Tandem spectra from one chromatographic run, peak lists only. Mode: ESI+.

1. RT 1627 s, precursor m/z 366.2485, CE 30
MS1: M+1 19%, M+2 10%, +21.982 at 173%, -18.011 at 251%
strong (>30%): 52.2810 60.8354 62.5981 103.3372 125.6237 215.2193 261.8873 327.1656

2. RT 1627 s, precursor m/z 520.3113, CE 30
strong (>30%): 60.9832 88.1122 123.0796 153.8094 238.2723

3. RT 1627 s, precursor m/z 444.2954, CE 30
strong (>30%): 88.1123 109.1003 123.0802 248.2565 279.2326 303.7517

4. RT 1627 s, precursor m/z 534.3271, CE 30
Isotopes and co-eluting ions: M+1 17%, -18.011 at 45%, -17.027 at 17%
strong (>30%): 58.4100 96.1440 99.7040 101.8503 104.9847 119.5282 160.7835 189.6870

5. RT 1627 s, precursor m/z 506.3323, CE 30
strong (>30%): 59.0603 88.1120 97.0643 123.0803
medium (5-30%): 56.9944 159.0028

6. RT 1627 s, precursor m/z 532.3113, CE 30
strong (>30%): 59.9638 70.9541 88.1123 105.9091 161.9904 419.1744 442.1891

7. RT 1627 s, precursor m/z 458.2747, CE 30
strong (>30%): 65.8339 87.5363 88.1121 187.4025 256.5909 364.2381

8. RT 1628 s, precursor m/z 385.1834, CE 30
strong (>30%): 97.0646 123.0415 129.4032 159.5069

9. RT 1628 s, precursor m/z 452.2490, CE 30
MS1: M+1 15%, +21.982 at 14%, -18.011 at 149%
strong (>30%): 72.9982 77.1122 88.1121 96.9751 239.7893

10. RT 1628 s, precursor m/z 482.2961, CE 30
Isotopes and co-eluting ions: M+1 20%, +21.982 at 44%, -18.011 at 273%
strong (>30%): 69.2887 150.5176 154.2633 169.2250 473.7539

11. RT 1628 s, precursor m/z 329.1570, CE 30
strong (>30%): 75.8977 95.0856 197.0795 208.2413 243.9252

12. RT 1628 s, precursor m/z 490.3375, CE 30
strong (>30%): 59.0603 88.1123 99.0442 163.8976 329.8874
medium (5-30%): 421.2133

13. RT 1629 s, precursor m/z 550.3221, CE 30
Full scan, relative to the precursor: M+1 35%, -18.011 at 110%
strong (>30%): 67.1416 100.6808 125.0608 138.4112

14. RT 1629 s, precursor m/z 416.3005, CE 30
strong (>30%): 59.0604 88.1121 105.1092 239.0385 253.0440 306.9229

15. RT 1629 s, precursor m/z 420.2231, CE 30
strong (>30%): 74.0966 75.2220 76.9370 77.5159 99.0435 139.3829 189.5455

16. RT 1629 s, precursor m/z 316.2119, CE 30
strong (>30%): 88.1124 113.0600 237.1823 316.2092

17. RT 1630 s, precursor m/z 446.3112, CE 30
strong (>30%): 59.0604 88.1119 97.0644 99.0437
medium (5-30%): 117.9394 132.8372 154.1268

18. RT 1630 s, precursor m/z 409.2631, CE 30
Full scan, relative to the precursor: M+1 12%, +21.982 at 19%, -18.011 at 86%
strong (>30%): 52.2946 54.0356 56.5520 204.2619 227.7312 298.1690 318.4951 380.4778

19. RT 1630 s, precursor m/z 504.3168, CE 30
strong (>30%): 58.2472 76.1412 88.1122 123.0806 363.9368

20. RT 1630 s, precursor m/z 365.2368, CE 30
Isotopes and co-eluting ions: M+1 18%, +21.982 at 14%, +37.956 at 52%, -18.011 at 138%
strong (>30%): 84.7286 119.4924 119.7921 123.8833 136.8834 181.9132 185.5511 225.5528

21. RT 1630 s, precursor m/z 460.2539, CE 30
strong (>30%): 52.9058 76.0155 88.1118 102.1275 119.0859 175.9700 242.2283 276.0218 289.2720

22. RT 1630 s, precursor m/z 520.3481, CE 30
strong (>30%): 59.0605 76.8948 88.1117 97.0643 235.9808

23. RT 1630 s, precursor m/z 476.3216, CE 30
strong (>30%): 88.1118 97.0645 99.0445 102.1278 182.8683 387.7275

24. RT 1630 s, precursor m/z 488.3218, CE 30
strong (>30%): 59.0603 88.1117 200.9792 268.1223 406.4315 419.6714

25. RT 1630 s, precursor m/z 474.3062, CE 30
strong (>30%): 59.0603 88.1121 97.0648 163.0071 316.9885

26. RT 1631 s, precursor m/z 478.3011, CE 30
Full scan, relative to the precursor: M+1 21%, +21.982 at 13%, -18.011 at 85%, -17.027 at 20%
strong (>30%): 59.0603 95.0854 99.0441 113.0596 139.0737 180.8098

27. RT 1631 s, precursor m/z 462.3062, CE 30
strong (>30%): 88.1119 97.0645 99.0436 102.1275 177.8524 301.1577 399.0130

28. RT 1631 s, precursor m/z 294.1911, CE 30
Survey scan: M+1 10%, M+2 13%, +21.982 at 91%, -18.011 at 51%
strong (>30%): 51.2762 51.7359 58.6914 112.9899 158.4415

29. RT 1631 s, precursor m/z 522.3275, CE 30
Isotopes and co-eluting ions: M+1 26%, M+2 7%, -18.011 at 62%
strong (>30%): 61.0583 62.0447 88.1118 97.0647 99.0442 126.1179 444.6896 509.7460

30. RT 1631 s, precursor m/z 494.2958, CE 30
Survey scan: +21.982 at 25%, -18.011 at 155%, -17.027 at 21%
strong (>30%): 59.0606 60.0643 213.2560 258.1477 414.7003

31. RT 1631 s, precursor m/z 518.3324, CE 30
strong (>30%): 59.0606 88.1123 103.9602 183.2114

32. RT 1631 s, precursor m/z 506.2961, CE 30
strong (>30%): 88.1120 97.0650 123.0807 413.1841

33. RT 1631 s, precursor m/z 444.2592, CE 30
strong (>30%): 66.4051 82.2254 88.1124 197.2977 287.3369

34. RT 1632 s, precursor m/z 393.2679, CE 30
strong (>30%): 55.9172 219.9932

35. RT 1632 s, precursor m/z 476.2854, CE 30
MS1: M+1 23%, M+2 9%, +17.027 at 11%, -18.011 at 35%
strong (>30%): 57.7327 74.5421 88.1119 97.0645 202.7205

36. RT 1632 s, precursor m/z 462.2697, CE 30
strong (>30%): 88.1118 97.0646 98.8840 99.0440 102.1277 103.0530 113.0598

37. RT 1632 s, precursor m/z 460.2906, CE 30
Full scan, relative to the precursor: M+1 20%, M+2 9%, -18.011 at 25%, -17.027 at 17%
strong (>30%): 88.1120 119.0859 129.9680 135.0804 169.9570 275.7636

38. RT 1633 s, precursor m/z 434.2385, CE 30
strong (>30%): 59.0604 71.9082 74.0964 88.1119 97.0647 113.0598 115.0756 134.9657 169.0867 259.1665 297.7868

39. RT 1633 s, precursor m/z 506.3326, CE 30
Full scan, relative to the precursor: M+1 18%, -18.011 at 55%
strong (>30%): 59.0603 88.1120 97.0655 99.0440 254.1886

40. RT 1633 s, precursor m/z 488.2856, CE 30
strong (>30%): 59.0603 88.0943 88.1118 139.1740 155.1280 386.3666

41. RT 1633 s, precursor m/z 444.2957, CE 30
strong (>30%): 63.0541 88.1120 150.4514

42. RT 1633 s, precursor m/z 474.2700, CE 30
strong (>30%): 59.0606 88.1120 99.0439 373.6943 376.0465

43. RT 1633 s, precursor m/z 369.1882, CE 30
strong (>30%): 50.1472 98.6906 110.6053 337.1643

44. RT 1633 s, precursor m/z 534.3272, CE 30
strong (>30%): 59.0603 71.9050 122.0155 326.8402

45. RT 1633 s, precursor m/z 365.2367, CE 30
strong (>30%): 92.9013 97.0656 123.0795 311.2398

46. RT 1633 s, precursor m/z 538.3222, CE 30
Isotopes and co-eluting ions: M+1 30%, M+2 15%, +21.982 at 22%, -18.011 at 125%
strong (>30%): 70.9528 72.0463 77.8961 302.7897 460.8314

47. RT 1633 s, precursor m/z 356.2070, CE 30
strong (>30%): 54.9926 69.5556 69.9127 80.5973 349.1721

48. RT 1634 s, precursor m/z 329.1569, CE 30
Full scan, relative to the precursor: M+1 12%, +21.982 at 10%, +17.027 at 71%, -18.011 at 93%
strong (>30%): 72.7109 81.6265 148.9820 158.0630 204.5399

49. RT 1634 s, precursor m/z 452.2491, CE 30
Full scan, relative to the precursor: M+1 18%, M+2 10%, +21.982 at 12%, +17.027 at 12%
strong (>30%): 53.5907 88.6832 131.5970 162.9965 169.0392

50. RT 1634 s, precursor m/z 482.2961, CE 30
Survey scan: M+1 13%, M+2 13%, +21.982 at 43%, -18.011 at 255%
strong (>30%): 51.5717 54.2960 65.6633 69.2112 78.8531 113.6036 119.5017 123.6257

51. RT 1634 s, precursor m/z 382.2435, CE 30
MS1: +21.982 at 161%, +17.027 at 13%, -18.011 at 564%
strong (>30%): 50.7947 52.9798 90.7353 203.6171 380.5488

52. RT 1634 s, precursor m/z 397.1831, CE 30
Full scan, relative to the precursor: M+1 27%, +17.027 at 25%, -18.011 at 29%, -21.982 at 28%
strong (>30%): 101.0654 123.0415 144.3162 350.8077

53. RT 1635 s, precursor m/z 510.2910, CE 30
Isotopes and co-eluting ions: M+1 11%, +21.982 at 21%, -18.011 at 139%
strong (>30%): 59.3163 91.5476 99.0435 144.0096

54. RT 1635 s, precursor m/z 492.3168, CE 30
strong (>30%): 59.0604 97.0648 163.0364 213.8819 221.9157 426.6572

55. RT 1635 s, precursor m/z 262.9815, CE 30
strong (>30%): 104.9921 132.1388
medium (5-30%): 104.9841 106.1367

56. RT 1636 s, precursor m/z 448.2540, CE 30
strong (>30%): 88.1119
medium (5-30%): 86.8884 97.0645 123.0813

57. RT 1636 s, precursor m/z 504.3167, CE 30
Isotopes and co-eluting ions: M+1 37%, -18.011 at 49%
strong (>30%): 88.1117 102.1276 197.0754 241.1784

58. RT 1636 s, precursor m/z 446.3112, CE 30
strong (>30%): 59.0606 88.1121 102.1273 104.9913 176.2146 200.0318

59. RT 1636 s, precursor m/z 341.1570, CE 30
strong (>30%): 60.4337 82.1792 83.7930 140.2677 209.0778 263.6136 315.9475 341.1542

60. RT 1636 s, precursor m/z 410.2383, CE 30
strong (>30%): 50.0558 144.9801 148.8666 278.2334

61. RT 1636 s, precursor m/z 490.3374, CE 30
strong (>30%): 55.8912 59.0603 87.1239 88.1122 123.0804 145.0313 167.1828 215.0938 241.2113 362.9920 458.7741

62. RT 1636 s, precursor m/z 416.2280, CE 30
strong (>30%): 80.0478 83.9684 88.1118 197.8941 214.2435

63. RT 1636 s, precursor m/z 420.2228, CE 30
strong (>30%): 59.0606 78.0664 88.1119 97.0646 101.0598 109.0642 115.0762 136.9034

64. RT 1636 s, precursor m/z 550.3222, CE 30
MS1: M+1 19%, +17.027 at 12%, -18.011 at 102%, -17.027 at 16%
strong (>30%): 59.0603 97.0645 168.8107 297.8043

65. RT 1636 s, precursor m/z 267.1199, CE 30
strong (>30%): 53.0454 109.0644 123.0805 267.1203

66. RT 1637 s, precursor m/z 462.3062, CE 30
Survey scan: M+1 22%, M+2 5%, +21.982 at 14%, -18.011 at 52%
strong (>30%): 88.1121 97.0649 99.0445 102.1274 227.7857

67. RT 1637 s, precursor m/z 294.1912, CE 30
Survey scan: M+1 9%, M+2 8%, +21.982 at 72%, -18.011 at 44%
strong (>30%): 57.7215 58.0732 78.7663 114.2299 116.8919 122.3115 181.1740

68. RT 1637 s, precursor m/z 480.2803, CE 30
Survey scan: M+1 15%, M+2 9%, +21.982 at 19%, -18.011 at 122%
strong (>30%): 99.0435 186.2049 267.1690 285.9431 431.9715 480.2786

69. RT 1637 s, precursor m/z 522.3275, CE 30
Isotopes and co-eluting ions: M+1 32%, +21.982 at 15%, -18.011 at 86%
strong (>30%): 59.0609 88.1119 95.0855 225.1417 431.7933

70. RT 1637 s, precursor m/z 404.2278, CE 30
strong (>30%): 51.9598 74.0962 88.1120 95.9139 99.0438 251.2919

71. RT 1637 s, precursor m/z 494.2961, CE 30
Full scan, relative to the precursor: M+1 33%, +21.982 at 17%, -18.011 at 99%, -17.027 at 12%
strong (>30%): 61.3687 83.9707 89.6502 212.6755

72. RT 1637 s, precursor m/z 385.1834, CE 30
strong (>30%): 87.0773 97.0646 123.0418 202.8270 237.2173 255.0302 341.3187 369.6675

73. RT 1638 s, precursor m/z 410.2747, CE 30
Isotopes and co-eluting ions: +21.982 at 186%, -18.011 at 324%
strong (>30%): 57.2778 97.0647 102.1274 115.9593

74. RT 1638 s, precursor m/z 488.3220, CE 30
strong (>30%): 59.0601 84.2270 88.1122 357.2117

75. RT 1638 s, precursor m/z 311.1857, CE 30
strong (>30%): 76.1098 79.8758 241.1363 292.6959

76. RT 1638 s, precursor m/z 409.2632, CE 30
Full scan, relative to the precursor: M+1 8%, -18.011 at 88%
strong (>30%): 53.0551 67.5691 93.0993 119.3181

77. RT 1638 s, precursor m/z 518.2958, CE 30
strong (>30%): 59.0604 66.1073 66.4040 72.1157 77.2449 88.1121 92.7789 149.2175 298.3702

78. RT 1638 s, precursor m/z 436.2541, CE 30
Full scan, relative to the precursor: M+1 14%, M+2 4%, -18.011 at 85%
strong (>30%): 57.9941 74.0963 97.0641 99.0442 101.9223 101.9306

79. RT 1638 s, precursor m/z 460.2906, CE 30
strong (>30%): 81.8988 88.1121 102.1273 119.0858 159.1485 257.8794

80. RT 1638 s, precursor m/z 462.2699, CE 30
strong (>30%): 88.1121 123.0804 212.0505 385.8593

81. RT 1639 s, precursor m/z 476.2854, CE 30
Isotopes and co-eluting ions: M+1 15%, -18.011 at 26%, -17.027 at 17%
strong (>30%): 65.9828 88.1120 297.7687

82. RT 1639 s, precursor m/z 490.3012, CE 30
strong (>30%): 88.1122 104.6196
medium (5-30%): 56.0526 59.0609 63.8607 75.3461 148.2475 336.4463

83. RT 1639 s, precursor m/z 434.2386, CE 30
strong (>30%): 59.0607 74.0961 88.1123 97.8733 113.0593 121.0353 212.1230 289.9281 338.9164

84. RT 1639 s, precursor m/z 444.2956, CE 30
strong (>30%): 88.1122 249.9761 310.1546 343.7633

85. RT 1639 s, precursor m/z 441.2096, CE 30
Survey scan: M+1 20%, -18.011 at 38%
strong (>30%): 56.9936 59.0605 60.0126 63.9055 123.0408 204.0211 345.2510

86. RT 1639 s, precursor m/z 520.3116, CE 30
strong (>30%): 61.8696 75.2097 88.1125 92.4310 156.7926 232.6476 233.3601 240.5170 246.7911 284.4640

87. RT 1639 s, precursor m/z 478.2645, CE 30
strong (>30%): 59.0603 99.0444 111.0801 123.0809

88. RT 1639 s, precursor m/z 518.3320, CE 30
strong (>30%): 88.1118 92.3254 97.4382 133.5262 250.5619 329.2293

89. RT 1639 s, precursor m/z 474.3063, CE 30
strong (>30%): 51.6729 58.9087 59.0603 88.1120 91.5548 96.8367

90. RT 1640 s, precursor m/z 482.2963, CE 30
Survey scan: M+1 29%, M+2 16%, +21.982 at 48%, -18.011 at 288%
strong (>30%): 96.0565 99.0442 155.9615 167.1345 181.0196 437.2304

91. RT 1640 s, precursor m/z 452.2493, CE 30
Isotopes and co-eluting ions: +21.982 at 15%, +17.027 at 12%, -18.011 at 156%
strong (>30%): 52.2343 68.0159 70.7002 118.0121 153.0298

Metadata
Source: Caenorhabditis elegans
Instrument: Thermo Orbitrap ID-X Tribrid
Study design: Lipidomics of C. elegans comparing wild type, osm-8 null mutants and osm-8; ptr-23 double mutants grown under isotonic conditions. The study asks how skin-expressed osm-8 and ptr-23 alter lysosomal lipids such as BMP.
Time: day 1 adult
Medium: NGM plates with OP50, 51 mM NaCl
Method: positive mode lipidomics, C18
Material: whole worms (day 1 adults)
Genotype: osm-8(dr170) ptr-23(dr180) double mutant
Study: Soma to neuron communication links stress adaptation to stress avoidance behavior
